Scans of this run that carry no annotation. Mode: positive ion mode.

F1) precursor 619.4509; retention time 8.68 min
peaks <- data.frame(mass_to_charge = c(237.1997, 267.2320, 319.2230, 321.1953, 411.3644, 412.3531, 430.2987, 509.2355, 540.0722, 561.2466, 562.2549, 563.2466, 601.3971, 603.2583, 617.4210, 617.4806, 617.5898, 619.4535),
  i = c(165, 161, 489, 173, 251, 201, 205, 199, 167, 668, 926, 201, 183, 189, 1000, 400, 177, 582))

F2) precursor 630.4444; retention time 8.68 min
peaks <- data.frame(mass_to_charge = c(214.1692, 239.1304, 252.1978, 255.2095, 308.1467, 313.1925, 313.2237, 355.2239, 371.2586, 389.2514, 390.1929, 447.2984, 489.9887, 505.3378, 506.3330, 561.3554, 580.2566, 627.4222),
  i = c(363, 355, 498, 413, 1000, 448, 567, 351, 382, 907, 340, 603, 394, 992, 367, 456, 336, 428))

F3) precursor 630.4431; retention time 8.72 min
peaks <- data.frame(mass_to_charge = c(280.2343, 308.1503, 315.1326, 389.2545, 429.3806, 447.3058, 458.3210, 505.3314, 541.7518, 563.3730, 573.2558, 591.4559, 592.4658, 627.2903, 627.4559, 628.3865, 628.4431, 630.4399),
  i = c(536, 942, 467, 522, 442, 1000, 373, 398, 398, 605, 413, 503, 630, 511, 503, 413, 402, 420))

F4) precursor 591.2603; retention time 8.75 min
peaks <- data.frame(mass_to_charge = c(280.1311, 337.1653, 368.3709, 487.2442, 489.2613, 503.2162, 518.2285, 531.2371, 532.2391, 533.2531, 534.2539, 562.2200, 562.2617, 563.2750, 564.2673, 588.5394, 589.4016, 591.2592),
  i = c(7, 7, 7, 8, 8, 7, 10, 81, 34, 17, 9, 8, 8, 11, 8, 15, 7, 1000))

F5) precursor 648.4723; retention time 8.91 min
peaks <- data.frame(mass_to_charge = c(245.1228, 295.6802, 304.1902, 347.0326, 425.3079, 568.4199, 569.4210, 590.2894, 590.3951, 591.2565, 601.2833, 607.2820, 608.2816, 619.3344, 634.3688, 645.2589, 646.4386, 646.4641),
  i = c(337, 360, 427, 344, 655, 524, 333, 333, 681, 621, 374, 386, 378, 329, 344, 431, 959, 1000))

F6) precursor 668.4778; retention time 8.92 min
peaks <- data.frame(mass_to_charge = c(242.2840, 311.1526, 334.3068, 389.2450, 447.2927, 484.3772, 505.3269, 506.3379, 606.1701, 606.4355, 619.4287, 621.4058, 665.3015, 665.4222, 665.4738, 666.3054, 666.4282, 666.4653),
  i = c(188, 441, 195, 252, 221, 188, 234, 244, 246, 209, 193, 195, 793, 469, 758, 1000, 393, 236))

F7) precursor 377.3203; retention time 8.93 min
peaks <- data.frame(mass_to_charge = c(173.1316, 185.1306, 191.0946, 197.1322, 211.1501, 232.0781, 250.0859, 251.1760, 252.1802, 253.1882, 267.0405, 302.0593, 306.2161, 349.3226, 367.7982, 375.2654, 375.3339, 377.3225),
  i = c(115, 130, 82, 339, 126, 135, 65, 112, 77, 84, 126, 136, 68, 73, 103, 110, 89, 1000))

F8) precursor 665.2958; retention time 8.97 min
peaks <- data.frame(mass_to_charge = c(219.2067, 278.0844, 298.2848, 307.1601, 310.8949, 377.3312, 389.0827, 501.2494, 503.3504, 549.3542, 605.2765, 606.2815, 609.2706, 633.2916, 634.2696, 662.4532, 663.4266, 665.2935),
  i = c(74, 79, 77, 80, 82, 122, 78, 76, 104, 74, 498, 111, 97, 107, 88, 150, 286, 1000))

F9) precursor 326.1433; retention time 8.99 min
peaks <- data.frame(mass_to_charge = c(210.1905, 221.0828, 223.0728, 223.1210, 230.1152, 236.0999, 237.0948, 243.1011, 246.1270, 250.1081, 251.1141, 252.1215, 259.1256, 275.1229, 286.1036, 308.2154, 308.2971, 324.3638),
  i = c(164, 213, 143, 196, 380, 268, 200, 245, 1000, 667, 444, 149, 333, 168, 209, 153, 160, 153))

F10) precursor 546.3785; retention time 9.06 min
peaks <- data.frame(mass_to_charge = c(183.0657, 185.0772, 223.0950, 227.0941, 297.1790, 317.1721, 388.2620, 432.2360, 433.2452, 433.9460, 434.2515, 435.2599, 437.2099, 489.3199, 490.3164, 543.4158, 544.3539, 546.3725),
  i = c(78, 50, 60, 89, 45, 76, 52, 123, 61, 50, 201, 51, 44, 87, 68, 72, 146, 1000))

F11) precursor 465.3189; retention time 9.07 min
peaks <- data.frame(mass_to_charge = c(192.1778, 217.1564, 221.1087, 226.0484, 233.1869, 241.0748, 249.1588, 275.2731, 294.1753, 300.0563, 320.1792, 330.3144, 351.1718, 352.1689, 354.1873, 463.2894, 463.3484, 465.3210),
  i = c(233, 184, 168, 174, 231, 212, 210, 195, 199, 184, 172, 164, 314, 168, 178, 344, 293, 1000))

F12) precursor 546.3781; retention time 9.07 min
peaks <- data.frame(mass_to_charge = c(171.0622, 183.0628, 185.0934, 209.1129, 227.1008, 265.1570, 303.1508, 317.2118, 377.1919, 432.2343, 434.2465, 435.2615, 437.2166, 489.3220, 517.3826, 544.3596, 544.4359, 546.3760),
  i = c(48, 48, 77, 56, 49, 54, 45, 45, 68, 120, 242, 82, 62, 74, 50, 128, 41, 1000))

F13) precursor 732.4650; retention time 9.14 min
peaks <- data.frame(mass_to_charge = c(184.0731, 260.1673, 288.1259, 288.1606, 306.1730, 324.1789, 560.3160, 573.4821, 575.4987, 589.4779, 589.5170, 590.5272, 612.4353, 620.3446, 649.4763, 672.4469, 673.4426, 732.4670),
  i = c(52, 85, 50, 44, 302, 96, 76, 63, 46, 62, 46, 48, 60, 71, 54, 297, 145, 1000))

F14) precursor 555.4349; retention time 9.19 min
peaks <- data.frame(mass_to_charge = c(179.0767, 181.1226, 181.1600, 206.1185, 208.1334, 209.1355, 221.0914, 223.0634, 234.1116, 236.1277, 237.1295, 252.1179, 254.1423, 303.1916, 439.3505, 446.2521, 552.5483, 553.5478),
  i = c(44, 119, 47, 60, 191, 61, 51, 49, 161, 1000, 136, 66, 55, 47, 51, 151, 54, 44))

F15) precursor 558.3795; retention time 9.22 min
peaks <- data.frame(mass_to_charge = c(177.0855, 181.1263, 197.0798, 236.1276, 254.1355, 305.1693, 320.1917, 334.1244, 335.1300, 388.2573, 446.2489, 447.2617, 448.2680, 449.2733, 500.3689, 501.3651, 556.4135, 558.3759),
  i = c(107, 176, 669, 524, 150, 144, 115, 299, 147, 112, 751, 193, 397, 131, 261, 132, 125, 1000))

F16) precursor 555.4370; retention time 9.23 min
peaks <- data.frame(mass_to_charge = c(180.1324, 190.1232, 191.1248, 197.0807, 208.1331, 209.1378, 218.1195, 234.1128, 236.1277, 237.1300, 254.1389, 255.1443, 334.1241, 386.2330, 387.1752, 446.2519, 498.3535, 552.5427),
  i = c(84, 515, 93, 192, 692, 124, 156, 425, 920, 70, 1000, 171, 68, 81, 62, 250, 160, 125))

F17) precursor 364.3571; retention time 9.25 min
peaks <- data.frame(mass_to_charge = c(178.1695, 183.1550, 195.1770, 198.1914, 205.1925, 215.1528, 219.1460, 223.2022, 234.1720, 240.2600, 247.2456, 254.1618, 265.2604, 282.2766, 303.2900, 306.0395, 323.1831, 349.1474),
  i = c(379, 270, 352, 531, 277, 254, 277, 309, 297, 344, 640, 262, 418, 1000, 274, 227, 422, 297))

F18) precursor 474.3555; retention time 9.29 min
peaks <- data.frame(mass_to_charge = c(169.0906, 183.0646, 197.0801, 233.0994, 253.2115, 289.1786, 347.3106, 362.2322, 363.2339, 364.2420, 416.2308, 429.2899, 431.0862, 459.3920, 471.3436, 471.3707, 472.3572, 474.3541),
  i = c(18, 36, 17, 16, 16, 20, 18, 306, 98, 40, 17, 21, 16, 17, 15, 16, 23, 1000))

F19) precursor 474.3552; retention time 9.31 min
peaks <- data.frame(mass_to_charge = c(175.0787, 184.0688, 189.0179, 197.0825, 232.0907, 250.1092, 263.0504, 301.1321, 305.1611, 318.2470, 362.2313, 363.2416, 413.2721, 456.4514, 457.4622, 471.3376, 472.3559, 474.3543),
  i = c(35, 34, 61, 52, 33, 38, 38, 35, 39, 32, 492, 141, 48, 69, 42, 49, 43, 1000))

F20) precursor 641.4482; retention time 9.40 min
peaks <- data.frame(mass_to_charge = c(205.1211, 205.1697, 235.1326, 236.1383, 263.1313, 281.1349, 317.1891, 335.2011, 363.1170, 388.2483, 417.2962, 477.3181, 478.3215, 581.4203, 638.4663, 639.5041, 639.5601, 641.4544),
  i = c(55, 110, 120, 94, 75, 187, 139, 134, 79, 66, 143, 1000, 241, 86, 89, 56, 54, 157))

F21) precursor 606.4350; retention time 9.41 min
peaks <- data.frame(mass_to_charge = c(235.1315, 248.1241, 258.1478, 263.1214, 276.1595, 277.1616, 322.1658, 336.1761, 364.1736, 365.1892, 434.2917, 494.3113, 547.2666, 548.2719, 603.4319, 604.4356, 604.5726, 606.4279),
  i = c(306, 123, 551, 117, 1000, 233, 524, 647, 389, 117, 385, 165, 442, 209, 213, 130, 183, 370))

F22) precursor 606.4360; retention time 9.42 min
peaks <- data.frame(mass_to_charge = c(235.1335, 248.1253, 258.1497, 276.1591, 277.1624, 304.1605, 322.1667, 336.1821, 337.1868, 364.1734, 382.1888, 434.2921, 435.2980, 448.3015, 494.3114, 547.2637, 604.4435, 606.4313),
  i = c(385, 120, 711, 1000, 175, 121, 416, 720, 130, 246, 317, 347, 213, 145, 232, 176, 120, 485))

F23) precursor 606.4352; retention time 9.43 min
peaks <- data.frame(mass_to_charge = c(217.1217, 235.1304, 258.1503, 259.1550, 276.1584, 277.1611, 304.1560, 322.1650, 323.1689, 336.1789, 364.1702, 365.1763, 382.1869, 434.2913, 435.2939, 547.2664, 548.2682, 606.4360),
  i = c(341, 352, 462, 158, 1000, 205, 107, 647, 158, 692, 121, 124, 184, 607, 149, 182, 157, 280))

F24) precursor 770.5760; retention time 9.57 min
peaks <- data.frame(mass_to_charge = c(184.0725, 217.1951, 255.1723, 261.2200, 273.2264, 278.2485, 290.2458, 291.2461, 300.2941, 308.2565, 376.3168, 377.3205, 572.5031, 575.5010, 590.5117, 591.5246, 620.2979, 767.5560),
  i = c(1000, 87, 66, 192, 92, 277, 664, 224, 111, 451, 121, 79, 208, 72, 179, 110, 67, 85))

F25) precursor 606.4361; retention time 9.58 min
peaks <- data.frame(mass_to_charge = c(192.0673, 217.1232, 258.1485, 262.1417, 276.1594, 277.1645, 304.1542, 305.1573, 322.1649, 323.1698, 388.2841, 416.2784, 434.2896, 435.2932, 494.3130, 546.4239, 547.4198, 606.4362),
  i = c(27, 51, 62, 26, 316, 67, 208, 33, 1000, 175, 74, 61, 223, 38, 27, 42, 32, 89))

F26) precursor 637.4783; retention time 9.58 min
peaks <- data.frame(mass_to_charge = c(195.1189, 223.1427, 241.1541, 307.2010, 335.1924, 335.2690, 353.2094, 381.2782, 382.2802, 383.2769, 391.2579, 465.3320, 466.3351, 489.2746, 577.4515, 578.4743, 635.4383, 635.4940),
  i = c(197, 889, 251, 221, 196, 223, 696, 1000, 243, 194, 331, 918, 241, 203, 268, 298, 349, 254))

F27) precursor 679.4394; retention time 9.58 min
peaks <- data.frame(mass_to_charge = c(177.0877, 184.0728, 193.0850, 193.1262, 237.0711, 239.0963, 246.0419, 257.0993, 313.1658, 338.2355, 373.1995, 567.3134, 570.4053, 617.4020, 619.4134, 620.4285, 677.4196, 679.4407),
  i = c(136, 108, 222, 89, 147, 583, 85, 226, 192, 99, 85, 167, 85, 102, 281, 108, 408, 1000))

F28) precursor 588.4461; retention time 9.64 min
peaks <- data.frame(mass_to_charge = c(177.0554, 190.1171, 193.0495, 195.0646, 207.1367, 211.0632, 213.0758, 214.0777, 229.0711, 267.1240, 269.1396, 270.1399, 289.1535, 299.1828, 367.1360, 479.2605, 586.4591, 586.5328),
  i = c(69, 21, 199, 226, 21, 140, 1000, 183, 30, 38, 32, 26, 22, 21, 52, 93, 22, 23))

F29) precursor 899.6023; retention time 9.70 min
peaks <- data.frame(mass_to_charge = c(203.1426, 219.1740, 220.1781, 261.1830, 378.1890, 575.5028, 595.2483, 596.2558, 599.5237, 605.2393, 606.2412, 617.5984, 623.2533, 625.2790, 681.4291, 747.5668, 842.5750, 899.6015),
  i = c(11, 291, 59, 9, 9, 11, 10, 9, 12, 62, 19, 9, 35, 13, 20, 12, 14, 1000))

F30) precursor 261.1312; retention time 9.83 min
peaks <- data.frame(mass_to_charge = c(191.1215, 218.1298, 261.1318),
  i = c(102, 48, 1000))

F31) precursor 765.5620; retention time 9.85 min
peaks <- data.frame(mass_to_charge = c(184.0682, 259.1389, 263.1730, 305.1460, 315.2043, 317.2193, 343.2118, 345.2145, 371.1897, 379.2320, 388.2467, 389.2077, 435.2969, 575.5067, 593.4129, 705.5292, 763.4928, 763.5545),
  i = c(254, 201, 216, 498, 214, 650, 309, 1000, 239, 400, 332, 492, 259, 276, 192, 428, 248, 251))

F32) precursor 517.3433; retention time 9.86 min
peaks <- data.frame(mass_to_charge = c(181.0456, 233.1017, 239.1354, 251.0467, 252.0500, 277.1028, 307.1105, 308.1139, 363.1741, 364.1734, 407.2310, 408.2710, 419.2316, 420.2408, 460.2474, 487.3378, 515.3739, 515.4307),
  i = c(134, 72, 67, 338, 91, 71, 703, 307, 1000, 331, 173, 78, 99, 91, 65, 65, 105, 79))

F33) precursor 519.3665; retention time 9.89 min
peaks <- data.frame(mass_to_charge = c(189.1621, 196.1138, 249.2408, 251.0473, 295.1117, 299.0558, 307.1144, 315.1678, 363.1782, 364.1931, 407.2367, 413.3657, 425.2439, 430.3148, 439.3629, 458.3813, 517.3215, 519.3646),
  i = c(68, 83, 92, 142, 74, 69, 260, 90, 347, 68, 277, 98, 78, 68, 79, 80, 78, 1000))

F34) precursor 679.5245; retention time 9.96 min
peaks <- data.frame(mass_to_charge = c(279.1367, 297.1423, 307.2013, 353.2069, 391.2598, 392.2662, 409.2702, 420.3101, 421.2593, 437.3340, 465.3393, 483.3427, 521.3933, 551.3310, 595.4686, 596.4713, 677.5284, 679.5225),
  i = c(264, 93, 77, 169, 1000, 121, 113, 59, 57, 89, 275, 115, 193, 61, 136, 72, 57, 220))

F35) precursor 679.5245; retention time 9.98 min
peaks <- data.frame(mass_to_charge = c(279.1342, 353.2048, 363.2620, 364.3664, 391.2600, 392.2611, 409.2647, 465.3364, 483.3377, 484.3453, 521.3898, 522.3954, 551.3242, 567.3994, 595.4655, 596.4736, 676.5225, 679.5343),
  i = c(247, 70, 49, 50, 1000, 228, 126, 155, 96, 51, 137, 174, 77, 92, 175, 81, 57, 137))

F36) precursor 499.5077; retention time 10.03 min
peaks <- data.frame(mass_to_charge = c(176.1096, 196.1369, 199.1145, 209.1426, 219.2049, 221.1326, 349.2063, 377.3704, 390.2447, 390.2712, 390.3474, 401.3341, 429.4039, 464.4040, 481.2907, 481.3537, 496.3821, 497.3902),
  i = c(369, 230, 281, 380, 325, 270, 303, 307, 241, 245, 372, 321, 328, 255, 266, 274, 1000, 303))

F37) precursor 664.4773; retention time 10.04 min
peaks <- data.frame(mass_to_charge = c(217.2019, 278.1399, 306.1343, 357.2426, 362.1950, 380.2027, 390.2628, 440.2210, 441.2436, 492.3331, 493.3454, 495.2740, 506.3336, 509.3376, 509.3630, 552.3519, 553.3593, 664.4771),
  i = c(126, 211, 173, 85, 105, 100, 121, 358, 120, 178, 132, 138, 96, 93, 98, 1000, 241, 996))

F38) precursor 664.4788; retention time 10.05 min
peaks <- data.frame(mass_to_charge = c(198.1380, 279.1361, 351.1276, 372.2520, 380.2079, 390.2675, 440.2248, 492.3351, 495.2595, 510.3510, 550.3419, 551.3254, 552.3541, 553.3583, 661.4623, 662.5095, 662.5692, 664.4756),
  i = c(84, 72, 68, 81, 143, 102, 161, 94, 99, 67, 75, 71, 458, 160, 194, 84, 73, 1000))

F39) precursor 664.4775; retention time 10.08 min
peaks <- data.frame(mass_to_charge = c(278.1382, 324.1453, 351.1221, 372.2482, 380.2077, 436.2694, 440.2276, 492.3345, 493.3260, 550.3705, 552.3514, 553.3587, 554.3591, 604.4573, 622.4686, 661.4628, 662.4886, 664.4742),
  i = c(68, 61, 67, 60, 113, 114, 164, 126, 77, 73, 957, 260, 47, 63, 60, 45, 90, 1000))

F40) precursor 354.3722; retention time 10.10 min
peaks <- data.frame(mass_to_charge = c(182.1529, 253.1947, 260.0267, 270.2824, 286.1326, 293.1505, 294.0827, 354.3758),
  i = c(77, 123, 40, 169, 98, 91, 83, 1000))

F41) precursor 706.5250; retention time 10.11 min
peaks <- data.frame(mass_to_charge = c(177.0951, 282.2804, 306.1330, 308.1499, 317.2520, 324.1491, 352.1382, 355.0660, 357.0616, 436.2682, 438.3053, 464.2712, 482.2716, 483.2746, 594.3997, 595.3993, 596.4069, 706.5245),
  i = c(46, 40, 43, 40, 39, 72, 56, 51, 39, 60, 39, 47, 160, 55, 535, 139, 45, 1000))

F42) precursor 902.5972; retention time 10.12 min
peaks <- data.frame(mass_to_charge = c(305.9797, 369.1507, 406.1879, 533.2523, 534.2546, 593.2701, 594.2803, 605.2245, 622.2404, 623.2486, 624.2450, 842.5764, 843.5696, 883.4948, 885.5504, 898.6174, 900.5807, 902.5923),
  i = c(75, 114, 65, 71, 65, 322, 167, 76, 63, 449, 109, 96, 108, 66, 202, 72, 144, 1000))

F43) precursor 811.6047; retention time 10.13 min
peaks <- data.frame(mass_to_charge = c(272.1558, 298.1412, 304.1457, 316.1519, 320.1470, 321.1513, 334.1628, 335.1717, 342.1284, 344.1559, 360.1449, 362.1617, 363.1639, 380.1666, 381.1709, 436.2324, 599.5048, 600.5077),
  i = c(161, 239, 120, 327, 182, 141, 236, 134, 176, 339, 624, 1000, 587, 573, 221, 468, 245, 154))

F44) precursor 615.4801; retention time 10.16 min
peaks <- data.frame(mass_to_charge = c(177.0883, 178.0890, 193.1206, 197.0941, 209.1471, 223.0567, 241.0681, 243.1363, 265.1784, 309.2024, 310.2084, 325.2307, 336.3448, 337.2351, 338.2340, 469.3463, 470.3535, 613.5453),
  i = c(1000, 76, 763, 50, 55, 62, 37, 39, 141, 387, 62, 41, 37, 559, 67, 378, 104, 36))

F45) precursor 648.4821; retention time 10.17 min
peaks <- data.frame(mass_to_charge = c(177.0886, 190.1266, 193.1200, 226.1239, 245.1163, 265.1794, 286.1435, 304.1533, 309.2029, 337.2342, 338.2416, 350.1600, 360.2136, 378.2260, 406.2229, 407.2192, 469.3497, 490.3465),
  i = c(743, 205, 178, 120, 179, 242, 1000, 222, 271, 254, 115, 121, 238, 418, 173, 132, 152, 133))

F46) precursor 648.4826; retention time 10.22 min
peaks <- data.frame(mass_to_charge = c(190.1225, 245.1183, 258.1478, 276.1565, 286.1447, 304.1555, 305.1615, 322.1621, 323.1704, 350.1600, 360.2130, 378.2286, 406.2320, 434.2867, 462.2824, 463.2842, 490.3511, 536.3519),
  i = c(390, 235, 212, 140, 1000, 514, 204, 338, 301, 397, 154, 729, 281, 216, 288, 232, 259, 146))

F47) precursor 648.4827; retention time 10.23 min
peaks <- data.frame(mass_to_charge = c(190.1221, 226.1207, 245.1159, 286.1438, 287.1504, 304.1549, 322.1657, 323.1737, 332.1497, 350.1599, 378.2230, 406.2242, 416.2854, 434.2887, 462.2836, 463.2759, 490.3460, 491.3523),
  i = c(297, 131, 176, 1000, 239, 549, 349, 112, 129, 305, 279, 136, 92, 240, 171, 131, 201, 114))

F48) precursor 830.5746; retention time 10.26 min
peaks <- data.frame(mass_to_charge = c(230.0793, 233.1168, 235.2163, 261.1083, 279.2763, 297.1323, 334.1595, 335.1690, 349.2487, 650.5720, 651.5731, 652.5823, 706.4993, 770.5508, 774.6097, 828.5523, 828.6337, 830.5757),
  i = c(73, 96, 76, 71, 71, 86, 148, 262, 81, 183, 78, 88, 76, 136, 76, 179, 72, 1000))

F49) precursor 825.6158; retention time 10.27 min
peaks <- data.frame(mass_to_charge = c(184.0806, 268.1298, 306.1669, 316.1612, 322.1664, 332.1500, 334.1643, 335.1678, 352.1750, 353.1880, 394.1785, 464.2949, 480.3233, 481.3522, 508.2577, 554.3595, 822.5726, 823.5770),
  i = c(83, 61, 58, 59, 55, 79, 1000, 214, 294, 61, 83, 66, 64, 82, 54, 56, 61, 80))

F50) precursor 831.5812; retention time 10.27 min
peaks <- data.frame(mass_to_charge = c(233.1110, 296.1234, 297.1312, 301.1075, 318.1674, 332.1479, 334.1668, 335.1626, 383.1342, 413.2305, 480.4134, 648.6296, 650.5740, 658.4238, 770.5519, 828.5671, 829.5783, 831.5756),
  i = c(85, 94, 160, 85, 100, 100, 220, 127, 91, 86, 86, 88, 88, 142, 186, 131, 117, 1000))

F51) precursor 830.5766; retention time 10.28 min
peaks <- data.frame(mass_to_charge = c(205.1207, 261.1698, 279.1429, 295.1110, 303.2354, 311.1071, 316.1590, 334.1655, 335.1660, 336.1727, 339.1436, 409.2603, 599.4965, 770.5559, 771.5663, 774.5444, 828.5587, 830.5747),
  i = c(42, 46, 49, 57, 48, 40, 52, 114, 86, 56, 38, 52, 66, 122, 52, 40, 233, 1000))

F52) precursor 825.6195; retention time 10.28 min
peaks <- data.frame(mass_to_charge = c(255.0898, 278.1734, 304.1537, 306.1866, 307.1703, 316.1536, 333.1514, 334.1652, 335.1664, 350.1601, 352.1750, 353.2271, 408.1610, 464.2978, 480.3268, 481.3318, 822.5894, 825.6169),
  i = c(73, 58, 93, 101, 72, 62, 99, 1000, 206, 92, 239, 67, 57, 107, 82, 90, 58, 66))

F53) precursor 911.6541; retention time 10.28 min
peaks <- data.frame(mass_to_charge = c(314.1643, 332.1868, 342.1624, 360.1768, 361.1650, 378.1910, 379.2011, 396.2017, 416.1658, 420.2010, 438.2060, 508.3246, 592.2642, 650.1794, 856.5818, 871.5659, 872.5737, 911.6589),
  i = c(135, 292, 167, 300, 99, 1000, 270, 508, 101, 197, 166, 122, 192, 172, 137, 105, 104, 98))

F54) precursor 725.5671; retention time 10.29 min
peaks <- data.frame(mass_to_charge = c(227.1796, 237.0746, 244.1336, 246.1566, 248.1284, 255.0920, 276.1229, 290.1405, 292.1537, 294.1331, 295.1383, 312.1479, 318.1340, 336.1421, 442.2846, 597.4882, 666.5255, 722.5374),
  i = c(204, 260, 231, 146, 382, 245, 152, 386, 138, 1000, 308, 309, 169, 319, 163, 187, 217, 182))

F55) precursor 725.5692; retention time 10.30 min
peaks <- data.frame(mass_to_charge = c(220.1340, 222.1502, 223.1552, 228.0799, 245.1375, 246.1584, 249.1313, 250.1527, 266.1400, 290.1439, 292.1576, 294.1351, 295.1347, 296.1334, 312.1409, 337.2199, 470.3353, 723.5681),
  i = c(124, 256, 118, 113, 139, 192, 154, 109, 239, 121, 115, 1000, 274, 122, 219, 154, 118, 186))

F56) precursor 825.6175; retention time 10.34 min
peaks <- data.frame(mass_to_charge = c(233.1737, 261.1592, 270.1483, 286.1458, 288.1582, 289.1625, 306.1697, 316.1535, 332.1476, 334.1644, 335.1670, 336.1701, 350.1563, 352.1763, 353.1775, 354.1794, 464.2926, 770.5554),
  i = c(28, 52, 47, 27, 209, 27, 174, 115, 102, 1000, 191, 45, 70, 614, 161, 40, 31, 62))

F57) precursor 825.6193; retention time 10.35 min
peaks <- data.frame(mass_to_charge = c(242.1552, 243.1379, 261.1692, 270.1466, 277.1044, 288.1568, 295.1194, 306.1706, 316.1543, 332.1509, 334.1658, 335.1670, 350.1649, 352.1729, 353.1789, 371.1945, 465.3070, 825.6083),
  i = c(36, 36, 25, 45, 31, 146, 30, 97, 71, 58, 1000, 298, 90, 778, 207, 29, 30, 56))

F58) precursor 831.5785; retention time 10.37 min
peaks <- data.frame(mass_to_charge = c(233.1170, 270.1446, 293.2028, 298.1617, 307.1772, 334.1631, 339.1396, 352.1740, 353.1890, 718.4573, 770.5534, 771.5551, 772.5375, 774.5476, 828.5497, 829.5480, 829.6341, 831.5798),
  i = c(56, 56, 52, 59, 60, 86, 74, 111, 64, 100, 290, 116, 50, 50, 81, 52, 73, 1000))

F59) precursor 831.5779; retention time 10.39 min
peaks <- data.frame(mass_to_charge = c(216.1185, 260.1680, 316.1655, 334.1628, 339.1431, 350.2797, 352.1697, 486.2753, 513.3371, 658.4170, 710.5215, 770.5622, 771.5474, 772.5723, 828.5624, 829.4073, 829.5714, 831.5752),
  i = c(42, 49, 43, 86, 53, 47, 104, 53, 44, 53, 43, 176, 49, 49, 70, 44, 173, 1000))

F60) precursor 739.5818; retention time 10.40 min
peaks <- data.frame(mass_to_charge = c(216.1375, 234.1476, 244.1345, 245.1394, 251.0917, 262.1429, 263.1509, 272.1303, 280.1518, 288.1250, 290.1380, 306.1364, 308.1483, 309.1526, 324.1410, 326.1565, 599.5051, 600.5076),
  i = c(53, 55, 147, 33, 27, 90, 24, 36, 76, 85, 155, 89, 1000, 197, 36, 54, 134, 63))

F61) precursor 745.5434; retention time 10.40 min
peaks <- data.frame(mass_to_charge = c(205.0887, 251.0972, 253.1048, 269.0994, 271.1184, 308.1464, 309.1552, 571.3813, 572.3913, 573.3927, 601.5096, 632.4161, 666.5244, 684.5143, 685.5184, 742.5191, 743.5151, 745.5420),
  i = c(46, 52, 77, 51, 74, 240, 92, 64, 72, 53, 62, 95, 49, 423, 232, 219, 114, 1000))

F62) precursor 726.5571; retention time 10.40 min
peaks <- data.frame(mass_to_charge = c(208.1345, 210.0741, 228.0790, 250.1447, 251.1588, 276.1194, 280.1635, 290.1327, 294.1321, 340.2077, 382.2228, 406.2592, 424.2671, 442.2778, 554.4006, 555.4065, 666.5322, 667.5314),
  i = c(127, 73, 62, 1000, 65, 85, 65, 70, 396, 81, 78, 75, 294, 65, 119, 70, 191, 95))

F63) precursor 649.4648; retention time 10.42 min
peaks <- data.frame(mass_to_charge = c(195.0664, 211.0621, 213.0780, 250.1529, 262.1110, 363.1758, 423.2016, 475.3027, 535.3246, 536.3281, 537.3616, 587.4272, 588.4357, 589.4437, 590.4608, 647.4490, 647.5302, 649.4613),
  i = c(110, 324, 107, 104, 111, 95, 124, 362, 360, 129, 102, 456, 324, 145, 146, 1000, 88, 844))

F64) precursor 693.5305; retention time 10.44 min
peaks <- data.frame(mass_to_charge = c(189.1691, 223.1669, 240.1410, 263.2543, 267.1760, 273.1905, 309.2278, 309.2758, 407.3690, 420.3139, 556.4650, 575.4966, 576.4908, 593.2724, 627.5718, 654.4798, 677.4058, 691.5069),
  i = c(569, 569, 511, 431, 436, 543, 952, 431, 463, 436, 431, 1000, 740, 436, 596, 447, 521, 548))

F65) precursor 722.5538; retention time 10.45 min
peaks <- data.frame(mass_to_charge = c(217.1264, 224.1775, 244.1349, 250.1458, 251.0907, 262.1436, 273.1192, 289.1286, 290.1347, 306.1327, 308.1510, 309.1522, 382.2100, 409.3658, 467.3071, 610.3997, 621.5087, 720.5533),
  i = c(165, 164, 151, 288, 598, 345, 177, 172, 292, 194, 1000, 161, 169, 207, 151, 214, 148, 190))

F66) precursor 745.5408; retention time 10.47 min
peaks <- data.frame(mass_to_charge = c(225.1127, 233.0809, 251.0928, 267.0919, 308.1506, 309.1493, 310.1548, 313.1276, 572.3864, 573.3906, 603.5188, 632.4127, 633.4135, 684.5159, 685.5210, 742.5181, 743.5215, 745.5405),
  i = c(42, 47, 62, 35, 137, 53, 45, 37, 40, 45, 37, 165, 62, 150, 101, 160, 88, 1000))

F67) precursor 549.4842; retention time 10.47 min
peaks <- data.frame(mass_to_charge = c(195.1161, 237.1311, 262.2571, 275.1723, 291.2472, 324.1511, 381.3180, 404.3804, 462.0137, 505.3747, 511.2020, 516.5283, 529.4726, 532.4907, 534.3882, 546.5309, 547.5153, 549.4801),
  i = c(119, 159, 80, 97, 66, 108, 103, 68, 119, 86, 66, 93, 65, 114, 72, 77, 97, 1000))

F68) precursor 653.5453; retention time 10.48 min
peaks <- data.frame(mass_to_charge = c(190.1283, 192.1367, 216.1010, 218.1180, 220.0988, 221.1033, 227.0836, 234.1150, 236.1268, 246.1101, 262.1080, 263.1115, 264.1230, 265.1272, 280.1164, 281.1193, 282.1328, 544.3559),
  i = c(95, 155, 67, 74, 322, 62, 47, 77, 240, 74, 868, 183, 1000, 282, 182, 94, 156, 168))

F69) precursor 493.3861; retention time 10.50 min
peaks <- data.frame(mass_to_charge = c(197.1281, 224.1343, 263.2421, 269.1328, 308.2493, 381.2610, 382.2675, 383.2684, 409.7811, 436.3621, 443.3547, 463.3143, 467.5261, 475.4476, 477.4502, 491.3055, 491.4467, 493.3840),
  i = c(33, 39, 29, 200, 27, 1000, 139, 72, 28, 20, 48, 34, 34, 24, 28, 42, 21, 597))

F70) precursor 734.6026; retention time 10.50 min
peaks <- data.frame(mass_to_charge = c(173.1354, 244.1689, 260.1270, 273.2007, 278.1354, 290.1814, 299.1729, 306.1314, 317.1854, 335.1907, 345.1813, 346.1869, 363.1912, 364.1941, 404.3323, 481.3829, 521.3766, 575.5029),
  i = c(70, 113, 105, 168, 79, 81, 74, 277, 178, 86, 1000, 120, 214, 89, 72, 102, 81, 73))

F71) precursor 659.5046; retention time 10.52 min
peaks <- data.frame(mass_to_charge = c(207.0603, 225.0750, 227.0911, 241.0652, 266.1276, 267.1264, 315.2139, 432.2313, 434.2544, 435.2515, 544.3582, 545.3643, 546.3763, 547.3785, 548.3763, 656.4839, 657.4902, 659.5040),
  i = c(25, 75, 82, 21, 28, 33, 31, 43, 73, 31, 89, 54, 460, 137, 64, 287, 130, 1000))

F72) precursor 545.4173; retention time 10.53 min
peaks <- data.frame(mass_to_charge = c(182.1016, 191.1040, 192.1098, 197.0641, 209.0791, 215.1770, 235.0978, 236.0688, 267.1222, 268.1195, 273.2334, 283.2604, 301.2101, 485.3647, 488.3322, 511.4439, 528.4648, 545.4254),
  i = c(39, 1000, 110, 50, 43, 85, 47, 61, 125, 53, 39, 42, 57, 65, 52, 47, 49, 70))

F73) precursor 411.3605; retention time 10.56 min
peaks <- data.frame(mass_to_charge = c(176.1094, 177.1698, 203.1425, 215.1776, 216.1911, 267.2088, 272.2170, 275.2744, 280.9303, 284.2852, 299.1614, 300.0896, 329.3455, 370.3412, 393.3545, 395.2030, 409.3593, 411.3654),
  i = c(75, 96, 89, 166, 105, 76, 78, 337, 90, 157, 79, 99, 91, 78, 81, 76, 75, 1000))

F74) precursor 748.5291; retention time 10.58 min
peaks <- data.frame(mass_to_charge = c(319.2605, 321.2263, 377.3270, 396.2744, 424.3473, 443.2740, 506.2521, 566.5483, 576.3919, 666.5272, 667.5369, 688.5143, 689.5104, 690.6383, 691.0046, 744.5426, 745.5356, 748.5334),
  i = c(67, 70, 104, 114, 83, 68, 71, 110, 69, 157, 70, 490, 121, 74, 85, 126, 200, 1000))

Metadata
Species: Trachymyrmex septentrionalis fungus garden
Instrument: maXis
Extract: dichloromethane/methanol
Method: C18 reversed phase, ESI, maXis Q-TOF
Material: fungus garden
Title: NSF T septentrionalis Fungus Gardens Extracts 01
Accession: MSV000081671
